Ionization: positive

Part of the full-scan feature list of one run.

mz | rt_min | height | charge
100.508 | 4.01 | 1.0e1 | -
169.978 | 4.02 | 1.3e1 | -
130.966 | 4.03 | 4.3e1 | -
272.112 | 4.03 | 3.1e1 | -
652.806 | 4.04 | 5.0e1 | 2
416.219 | 4.05 | 2.7e1 | -
1152.279 | 4.06 | 4.2e1 | -
565.864 | 4.06 | 4.0e1 | -
159.967 | 4.06 | 9.3e0 | -
664.074 | 4.07 | 5.3e1 | -
1068.096 | 4.08 | 5.1e1 | -
434.009 | 4.10 | 5.1e1 | -
151.040 | 4.13 | 5.3e1 | -
471.082 | 4.13 | 2.5e1 | -
112.011 | 4.14 | 1.6e1 | -
114.970 | 4.14 | 1.1e1 | -
603.106 | 4.15 | 3.8e1 | 1
186.953 | 4.15 | 2.0e1 | -
618.560 | 4.15 | 1.4e1 | -
619.064 | 4.16 | 5.1e1 | -
610.261 | 4.16 | 4.9e1 | -
592.613 | 4.16 | 2.9e1 | -
112.955 | 4.16 | 1.3e1 | -
1183.219 | 4.17 | 6.2e1 | -
664.065 | 4.17 | 5.3e1 | -
620.059 | 4.17 | 2.3e1 | -
1747.335 | 4.17 | 1.7e1 | -
901.159 | 4.17 | 1.6e1 | -
1182.194 | 4.18 | 4.4e1 | -
611.166 | 4.19 | 3.8e1 | -
145.927 | 4.19 | 1.1e1 | -
409.203 | 4.19 | 1.1e1 | -
159.101 | 4.20 | 4.9e1 | -
111.020 | 4.20 | 3.5e1 | -
594.136 | 4.20 | 2.2e1 | -
572.274 | 4.20 | 1.3e1 | -
141.962 | 4.21 | 3.2e1 | -
330.545 | 4.21 | 1.4e1 | -
177.052 | 4.23 | 3.5e1 | -
655.184 | 4.23 | 1.9e1 | -
158.001 | 4.23 | 1.3e1 | -
757.207 | 4.24 | 2.5e1 | -
618.155 | 4.24 | 9.2e0 | -
186.954 | 4.25 | 3.2e1 | -
111.983 | 4.25 | 1.5e1 | -
156.966 | 4.25 | 1.1e1 | -
186.958 | 4.28 | 3.2e1 | -
579.182 | 4.28 | 1.6e1 | -
598.396 | 4.29 | 3.0e1 | -
558.241 | 4.29 | 2.2e1 | -
633.111 | 4.30 | 3.2e1 | -
529.035 | 4.30 | 3.0e1 | -
325.039 | 4.30 | 1.5e1 | -
450.211 | 4.30 | 1.5e1 | -
145.932 | 4.31 | 1.4e1 | -
115.963 | 4.33 | 1.1e1 | -
112.015 | 4.33 | 1.1e1 | -
114.974 | 4.33 | 9.7e0 | -
130.965 | 4.34 | 4.5e1 | -
566.146 | 4.34 | 2.4e1 | -
593.139 | 4.34 | 1.8e1 | -
111.985 | 4.34 | 1.5e1 | -
102.013 | 4.34 | 1.1e1 | -
611.152 | 4.35 | 2.6e1 | -
113.963 | 4.38 | 4.2e1 | -
105.033 | 4.38 | 3.2e1 | -
741.194 | 4.38 | 2.1e1 | -
811.103 | 4.39 | 6.6e1 | 1
130.963 | 4.39 | 3.6e1 | -
755.153 | 4.40 | 2.0e1 | -
147.045 | 4.40 | 1.8e1 | -
169.976 | 4.40 | 1.0e1 | -
472.024 | 4.41 | 1.0e1 | -
819.185 | 4.42 | 5.2e1 | -
801.173 | 4.42 | 3.5e1 | -
840.102 | 4.42 | 3.5e1 | -
100.505 | 4.42 | 1.0e1 | -
679.080 | 4.43 | 6.6e1 | -
841.117 | 4.43 | 5.3e1 | -
623.120 | 4.43 | 3.0e1 | -
612.139 | 4.45 | 1.2e1 | -
145.926 | 4.45 | 1.1e1 | -
157.999 | 4.46 | 1.9e1 | -
111.981 | 4.46 | 1.3e1 | -
804.411 | 4.47 | 1.3e1 | -
579.173 | 4.48 | 4.8e1 | -
111.016 | 4.48 | 3.1e1 | -
209.080 | 4.48 | 1.9e1 | -
611.163 | 4.50 | 3.1e1 | -
496.219 | 4.50 | 2.8e1 | -
801.221 | 4.50 | 2.7e1 | -
113.965 | 4.51 | 5.1e1 | -
737.067 | 4.51 | 2.7e1 | -
114.966 | 4.51 | 1.2e1 | -
186.953 | 4.52 | 3.1e1 | -
159.965 | 4.52 | 1.0e1 | -
145.933 | 4.52 | 1.9e1 | -
802.196 | 4.52 | 1.8e1 | -
682.127 | 4.53 | 5.3e1 | -
596.168 | 4.54 | 5.7e1 | 1
